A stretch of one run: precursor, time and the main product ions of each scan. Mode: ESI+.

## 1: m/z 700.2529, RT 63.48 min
147.0655, 11
149.0448, 64
151.0414, 11
207.0327, 13
221.0844, 100
222.0849, 26
223.0809, 31
225.0430, 65
226.0431, 16
227.0392, 23
239.0950, 38
240.0957, 10
241.0915, 13
281.0513, 28
282.0515, 12
283.0488, 17
295.1032, 25
296.1036, 10
297.1006, 16
299.0619, 26
300.0621, 11
301.0592, 15

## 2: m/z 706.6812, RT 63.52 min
184.0734, 100
453.2182, 5
454.2230, 5
580.3637, 10

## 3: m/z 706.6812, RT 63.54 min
184.0598, 100
185.1024, 3
223.1475, 5
224.0702, 7
227.1839, 4
298.1902, 3
299.2420, 3
373.2299, 8
375.2401, 8
407.4630, 3
453.3681, 8
454.3971, 11
565.7860, 15
579.4460, 39
580.4786, 100
601.6236, 3
630.7682, 62
646.7200, 4
648.7734, 53
687.8615, 6
688.9771, 31
689.8503, 7

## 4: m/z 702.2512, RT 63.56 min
207.0655, 13
209.0695, 11
221.0699, 54
222.0773, 26
223.0387, 61
224.0346, 14
225.0098, 22
241.0644, 11
283.1038, 17
295.1137, 38
296.1091, 39
297.0884, 73
298.1032, 31
299.1078, 24
369.1802, 27
370.2699, 33
371.1604, 100
372.1317, 46
373.1491, 50
445.2211, 17
683.8596, 11
685.1956, 96

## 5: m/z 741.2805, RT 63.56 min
417.5139, 25
430.4539, 67
441.6705, 26
453.4388, 29
468.4233, 36
474.7241, 30
535.7173, 27
586.9725, 35
589.6119, 31
600.9960, 32
603.6919, 41
604.7486, 43
605.7975, 30
615.4340, 34
681.6461, 58
697.0158, 25
697.6343, 97
709.9974, 34
723.2047, 100
724.0243, 67
732.0856, 72
733.3145, 24

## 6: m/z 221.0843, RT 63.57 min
73.0221, 68
132.9801, 27
149.0560, 5
159.0725, 11
163.1429, 24
167.0327, 9
175.0783, 5
177.0778, 9
193.1231, 11
204.1666, 10
205.0446, 19
206.9919, 10
221.0867, 100

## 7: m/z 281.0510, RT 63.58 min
121.1104, 5
123.1598, 6
124.1649, 7
156.1851, 9
159.1242, 9
168.9322, 7
177.0918, 9
182.1277, 11
190.1731, 10
195.1296, 5
203.0907, 5
222.1365, 7
234.0971, 10
239.0606, 15
240.0499, 6
245.2439, 22
253.0765, 17
262.2481, 8
263.1561, 100
264.2207, 45
266.9587, 23
271.0152, 6

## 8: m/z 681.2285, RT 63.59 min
231.1401, 10
273.3020, 7
341.2969, 7
383.3802, 7
422.4841, 10
537.7178, 8
550.5287, 7
564.6251, 7
575.5893, 8
576.5959, 7
594.6169, 7
604.8979, 23
611.7019, 8
622.8436, 12
623.6135, 8
624.5810, 19
625.6948, 28
639.5481, 14
645.7162, 16
646.6880, 9
662.8130, 100
663.7999, 62

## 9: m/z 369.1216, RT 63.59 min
147.0659, 17
149.0450, 100
167.0556, 18
225.0434, 5
281.0514, 49
299.0621, 43

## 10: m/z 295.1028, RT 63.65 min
206.9890, 88
208.9684, 28
224.9851, 100
226.9657, 8

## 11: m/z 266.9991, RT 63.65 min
223.9783, 25
224.9789, 100

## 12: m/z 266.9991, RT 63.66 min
85.1167, 6
127.0991, 6
137.1552, 18
139.0193, 20
151.1702, 11
153.1965, 19
155.0844, 6
169.1010, 20
181.1663, 10
189.2069, 4
195.1983, 9
203.1780, 21
207.2154, 21
211.1908, 18
215.1525, 9
223.2594, 12
225.2418, 8
231.2365, 13
234.8424, 6
248.2136, 10
249.2834, 100
250.1473, 28

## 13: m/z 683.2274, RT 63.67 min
311.3652, 35
314.8192, 17
371.3040, 9
399.2755, 9
411.4541, 9
419.2162, 13
475.6671, 13
482.7133, 11
503.6504, 8
537.6540, 30
552.7971, 26
559.6758, 12
566.8080, 31
569.6473, 12
624.7816, 22
625.6439, 35
626.6356, 17
627.7352, 22
636.8278, 18
664.8174, 76
665.8464, 100
666.7551, 23

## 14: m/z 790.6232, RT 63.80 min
184.0567, 100
185.0390, 21
186.0085, 7
605.6725, 26
649.6953, 4
771.8474, 3
772.8591, 5

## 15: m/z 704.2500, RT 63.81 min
184.0088, 100
185.0127, 9
223.0620, 6
297.1453, 4
298.1002, 4
335.3378, 5
370.1892, 3
372.2290, 3
373.2457, 6
392.3826, 15
563.6556, 8
577.4636, 6
644.5272, 3
669.8622, 4
685.7250, 36
686.7556, 39
687.6353, 8

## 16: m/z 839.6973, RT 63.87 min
183.9756, 100
698.8250, 5
762.6445, 11
779.6758, 7
780.7287, 27
792.7099, 15
821.8792, 21

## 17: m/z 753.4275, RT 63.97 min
340.0390, 23
361.3785, 37
379.3964, 100
735.6705, 7
736.5235, 20

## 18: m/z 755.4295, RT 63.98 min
167.0976, 6
251.2891, 5
340.0439, 14
341.0616, 10
342.0523, 24
378.1564, 4
379.4435, 100
381.4700, 67
614.8437, 7
695.8093, 4
737.7837, 9
738.5591, 32

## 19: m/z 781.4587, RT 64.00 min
184.0810, 19
389.3897, 25
390.3352, 26
392.3280, 88
393.3419, 52
420.4113, 12
421.4659, 17
442.4583, 12
597.6549, 17
598.5542, 14
640.7554, 26
656.7538, 11
657.7202, 9
683.6378, 6
721.6055, 94
722.5865, 66
737.6250, 100
738.6711, 47
746.7342, 9
762.8033, 22
763.8113, 38
764.9008, 6

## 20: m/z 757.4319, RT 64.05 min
146.9814, 23
149.8897, 6
184.0733, 100
185.0752, 8
201.8779, 8
342.0004, 11
367.3096, 7
441.4955, 6
576.6968, 8
625.0327, 6
683.7275, 6

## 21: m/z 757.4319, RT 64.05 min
184.0267, 23
264.2451, 4
342.0551, 11
379.3903, 12
382.4642, 9
383.4424, 11
392.4739, 4
552.6365, 6
573.7630, 6
625.8144, 6
631.6296, 6
640.7142, 6
658.7103, 3
672.7459, 4
697.5464, 100
698.6298, 54
700.8046, 4
722.9579, 4
738.7845, 27
739.7793, 23
740.4949, 16
749.2961, 7

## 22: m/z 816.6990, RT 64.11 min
184.0050, 100
184.9993, 22
186.0199, 10
757.6792, 5
798.8318, 19

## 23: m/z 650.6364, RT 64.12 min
266.2845, 20
284.2950, 40
302.3053, 7
614.6229, 8
632.6342, 100

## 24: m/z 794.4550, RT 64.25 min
146.9818, 10
184.0734, 100
264.2685, 22
735.5289, 11

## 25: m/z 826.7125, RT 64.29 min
184.0266, 18
185.0202, 5
685.7264, 100
767.6822, 22
808.8035, 11

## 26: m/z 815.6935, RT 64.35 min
183.9732, 100
184.9429, 16
185.9562, 5
797.7910, 20

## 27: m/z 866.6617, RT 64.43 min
183.9549, 100
602.5459, 4
681.6530, 8
683.7063, 5
725.6567, 12
806.6911, 4
807.7262, 13
848.7595, 6

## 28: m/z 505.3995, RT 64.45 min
109.1093, 4
111.0500, 4
123.0052, 8
137.0587, 8
139.0909, 5
151.1206, 10
193.2150, 4
221.1845, 6
253.2481, 4
267.2394, 6
283.1330, 5
323.3471, 5
345.3248, 4
375.1888, 4
379.4271, 12
445.5104, 11
447.3116, 4
449.4993, 9
486.7206, 15
487.5307, 100
488.5958, 11
496.9633, 6

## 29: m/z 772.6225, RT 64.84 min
184.0050, 100
378.3195, 4
392.3203, 7
434.5094, 3
504.4654, 9
631.6780, 8
712.6743, 22
713.6624, 15
754.8148, 7

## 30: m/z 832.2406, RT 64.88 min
147.0658, 6
149.0450, 34
167.0556, 6
184.0736, 10
207.0327, 4
221.0846, 47
225.0433, 20
239.0953, 19
266.9993, 8
281.0514, 44
285.0099, 26
299.0620, 40
326.9661, 5
341.0181, 23
344.9769, 10
355.0704, 100
359.0287, 23
400.9850, 12
415.0371, 24
418.9956, 5
429.0889, 5

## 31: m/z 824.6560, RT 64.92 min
184.0198, 96
264.2663, 54
265.2751, 39
266.2720, 6
292.3228, 19
293.2830, 16
294.3242, 4
631.7743, 5
641.6452, 9
642.8005, 26
643.8091, 100
644.7845, 68
645.7979, 18
646.8403, 14
660.9774, 3
661.8015, 31
662.7919, 25
683.7464, 28
764.8049, 8
765.7123, 41
781.7051, 42

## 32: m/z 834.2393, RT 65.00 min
149.0450, 55
184.0736, 16
221.0845, 58
222.0848, 13
223.0812, 13
225.0434, 26
239.0955, 23
281.0513, 49
282.0517, 15
283.0483, 20
285.0097, 28
299.0622, 45
301.0593, 20
341.0183, 22
343.0156, 13
355.0704, 100
356.0703, 50
357.0679, 66
359.0289, 21
361.0260, 13
415.0375, 18
417.0345, 22

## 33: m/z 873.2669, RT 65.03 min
184.1030, 18
228.0943, 4
249.9145, 4
308.0563, 9
309.2400, 7
492.5558, 31
493.5077, 4
494.4662, 8
564.5691, 3
599.6401, 11
659.6779, 4
687.7418, 22
688.7563, 14
689.7029, 4
749.7413, 4
782.7029, 4
798.9072, 3
813.6433, 100
814.6743, 28
830.6561, 5
854.9858, 6
855.9075, 9

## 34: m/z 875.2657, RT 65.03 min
184.0669, 25
492.4415, 26
493.5563, 14
567.7009, 6
601.7244, 22
637.4357, 9
639.4991, 17
689.9658, 18
690.7181, 25
692.7096, 7
733.7653, 100
734.7431, 51
767.8819, 15
797.9653, 8
813.7997, 9
815.5027, 39
816.8272, 34
831.6638, 75
832.7654, 41
842.4937, 7
856.7683, 23
857.7597, 21

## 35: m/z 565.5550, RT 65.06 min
113.0264, 17
126.9716, 21
136.9805, 6
141.0064, 23
155.0346, 26
169.0438, 34
179.1310, 6
183.0747, 34
197.1732, 27
211.1938, 10
239.1476, 23
253.1357, 39
257.2947, 13
281.3421, 11
291.2827, 54
297.3661, 57
309.2935, 100
507.5520, 7
536.6245, 20
537.6537, 33
546.6332, 11
547.6645, 33

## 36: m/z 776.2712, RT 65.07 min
149.0448, 39
151.0415, 14
184.0734, 100
185.0769, 12
207.0321, 10
221.0844, 51
222.0849, 27
223.0809, 38
225.0431, 37
226.0432, 18
227.0393, 26
239.0949, 22
240.0952, 10
241.0916, 18
281.0510, 14
282.0521, 8
283.0483, 17
295.1026, 9
297.1006, 11
299.0617, 14
301.0591, 17
652.5999, 10

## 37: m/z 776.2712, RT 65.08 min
184.1015, 42
209.0351, 20
221.0942, 72
222.0944, 37
223.1275, 52
225.0596, 27
227.0382, 17
282.0972, 14
283.1549, 24
295.1135, 46
296.1693, 34
297.1661, 59
298.1863, 19
299.1320, 19
369.2054, 31
370.2098, 36
371.2321, 100
372.2292, 44
373.2036, 23
652.8630, 53
758.7805, 15
759.4423, 37

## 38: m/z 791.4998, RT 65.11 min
184.0142, 100
185.0068, 19
185.9962, 8
322.0334, 5
417.4893, 14
435.4237, 31
606.6577, 28
650.6415, 4
666.8503, 12
667.8032, 5
761.6654, 3
772.8430, 8
773.7476, 5
774.6277, 5

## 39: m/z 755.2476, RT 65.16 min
184.0535, 4
364.3519, 11
392.3945, 9
393.3919, 8
571.6663, 13
572.6090, 13
608.6121, 4
613.6584, 6
614.7036, 16
630.8147, 9
631.8190, 8
657.7469, 6
695.5220, 100
696.5624, 46
697.7722, 4
699.0563, 13
708.8874, 4
711.6714, 19
718.8168, 5
736.7657, 22
737.8094, 24
738.5897, 4

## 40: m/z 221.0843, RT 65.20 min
68.9075, 21
117.0556, 14
121.1208, 15
135.1393, 12
137.1016, 59
147.0267, 28
151.1913, 39
161.8417, 25
163.1129, 100
179.0847, 31
193.1969, 42
207.1330, 53

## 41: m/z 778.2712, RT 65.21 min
146.9819, 20
184.0735, 100
185.0771, 24
186.0773, 10
652.6028, 5
653.6037, 77
654.6121, 30

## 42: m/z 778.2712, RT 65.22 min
184.0250, 17
208.9639, 10
221.0479, 16
222.0292, 17
223.0336, 34
224.0409, 15
225.0065, 14
283.0590, 10
295.2071, 11
296.0997, 14
297.0798, 28
298.0821, 17
299.1482, 20
371.1261, 28
372.1812, 27
373.1608, 32
374.1985, 10
392.4152, 21
653.7291, 100
654.7100, 62
760.1128, 11
761.1949, 23

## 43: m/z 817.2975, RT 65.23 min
183.9844, 100
184.9717, 17
186.0503, 6
757.6207, 10
758.7640, 3
798.7974, 12
799.8446, 6

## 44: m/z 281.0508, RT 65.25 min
110.1025, 5
123.0953, 11
127.0877, 3
155.1563, 5
167.0417, 5
168.9621, 5
193.1787, 6
207.1179, 5
211.2468, 6
221.0757, 8
223.1611, 5
225.0918, 5
235.2986, 14
245.2466, 24
263.2798, 100
264.2924, 15

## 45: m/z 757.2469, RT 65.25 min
95.0852, 4
95.1253, 4
96.9101, 3
108.1145, 3
112.0675, 4
124.9995, 6
146.9818, 27
164.1536, 4
170.0852, 4
179.8173, 4
184.0734, 100
185.0777, 7
190.2259, 4
315.7952, 4
455.3269, 4
465.7444, 4
551.4882, 5
562.7434, 4
575.6064, 3
656.0430, 4
702.4268, 4
730.1885, 4

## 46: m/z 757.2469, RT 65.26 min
183.9919, 20
365.3223, 4
366.9049, 3
390.4684, 4
505.3305, 3
573.6167, 15
574.5950, 7
615.5590, 4
616.6373, 8
625.8618, 3
633.7665, 5
640.9320, 5
672.8625, 13
697.0541, 7
697.7490, 100
698.7187, 54
699.8137, 11
721.9065, 5
738.7691, 30
739.8416, 42
740.7378, 5
749.0710, 4

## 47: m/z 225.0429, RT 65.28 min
83.0834, 3
85.0513, 14
99.1346, 3
101.1183, 6
113.0893, 8
123.0608, 11
163.9309, 6
165.1183, 37
168.1878, 5
179.2083, 22
180.1124, 7
184.0316, 19
189.1745, 8
193.0217, 4
197.1428, 6
205.1449, 4
207.1580, 100
208.9553, 42

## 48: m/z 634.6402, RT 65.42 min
264.2630, 55
265.2392, 68
266.2390, 20
282.2247, 10
283.2608, 11
369.4203, 6
603.7457, 9
604.7136, 17
615.7683, 52
616.6942, 100

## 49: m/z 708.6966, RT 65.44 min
184.0754, 10
407.3207, 11
409.3749, 30
411.4986, 12
575.6045, 4
602.0896, 3
603.7756, 15
632.7237, 100
650.7879, 99
651.9667, 13
652.6983, 19
663.5741, 43
672.8110, 4
690.0474, 4
690.8859, 16
691.6791, 23

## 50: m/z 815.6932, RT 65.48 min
184.0080, 100
184.9888, 13
185.9768, 5
797.8667, 22

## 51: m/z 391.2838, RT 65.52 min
71.0162, 10
113.1270, 27
148.9544, 100
166.9439, 21
261.0919, 11
279.1016, 80
373.3482, 3

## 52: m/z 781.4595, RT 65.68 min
340.0498, 20
389.4581, 48
390.4413, 3
407.4749, 100
408.4941, 5
723.6296, 3
764.4148, 14

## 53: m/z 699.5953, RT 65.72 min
269.2405, 5
357.2856, 44
375.2955, 15
429.3181, 100
680.9189, 4
681.6943, 33

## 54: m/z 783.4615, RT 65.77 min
184.0757, 9
263.2333, 3
292.9881, 4
306.3740, 4
340.0235, 17
341.0458, 9
342.1143, 15
389.4185, 54
391.4498, 43
407.4226, 100
408.4584, 87
599.6116, 13
600.6402, 9
723.5507, 66
724.6962, 36
764.4464, 11
765.4211, 17
766.3693, 42

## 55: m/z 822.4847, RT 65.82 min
183.9659, 100
264.1172, 3
520.1434, 3
526.4220, 5
549.5673, 4
554.6241, 5
639.6871, 7
642.7520, 12
681.8409, 5
762.4069, 9
763.6945, 61
764.7065, 5
804.2884, 5
804.9780, 5
805.7407, 4

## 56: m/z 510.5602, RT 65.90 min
254.3195, 35
268.3220, 8
297.3482, 4
300.3416, 8
492.6741, 100

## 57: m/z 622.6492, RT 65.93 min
267.2746, 11
296.3517, 4
300.2971, 4
310.3526, 7
323.3646, 15
338.3946, 4
366.4451, 6
564.6723, 7
569.8129, 7
586.6749, 4
587.7655, 37
593.8539, 5
604.7672, 100
605.7567, 51

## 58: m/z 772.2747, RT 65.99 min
183.9615, 70
220.9907, 14
281.0220, 4
295.0601, 12
369.1138, 17
442.9902, 3
504.3558, 5
566.7212, 4
631.7573, 4
711.6663, 11
712.6260, 100
713.6290, 24
753.8051, 10
754.9391, 11

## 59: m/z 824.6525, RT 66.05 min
184.0025, 62
641.7487, 10
683.7153, 5
764.7428, 17
765.7231, 100

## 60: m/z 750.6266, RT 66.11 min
183.9817, 100
184.9596, 29
185.9772, 12
361.2060, 4
364.2650, 7
387.3367, 4
390.3983, 6
626.6530, 35
732.6063, 9

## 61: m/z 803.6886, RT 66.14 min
183.9843, 100
184.9928, 16
186.0143, 3
661.8463, 7
662.7117, 67
679.7982, 4
784.9364, 7
785.8599, 25

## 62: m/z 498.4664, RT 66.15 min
240.2688, 1
241.2722, 1
268.3003, 1
269.3035, 1
296.3313, 1
297.3347, 1
479.5381, 1
498.4667, 100

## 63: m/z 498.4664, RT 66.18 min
241.3050, 17
268.2988, 62
325.3700, 9
480.7103, 100

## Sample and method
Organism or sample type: Homo sapiens
Mass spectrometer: LTQ Orbitrap Velos
Material: primary lung fibroblasts
Time: 24 h
Treatment: mock infection (no virus)
Method: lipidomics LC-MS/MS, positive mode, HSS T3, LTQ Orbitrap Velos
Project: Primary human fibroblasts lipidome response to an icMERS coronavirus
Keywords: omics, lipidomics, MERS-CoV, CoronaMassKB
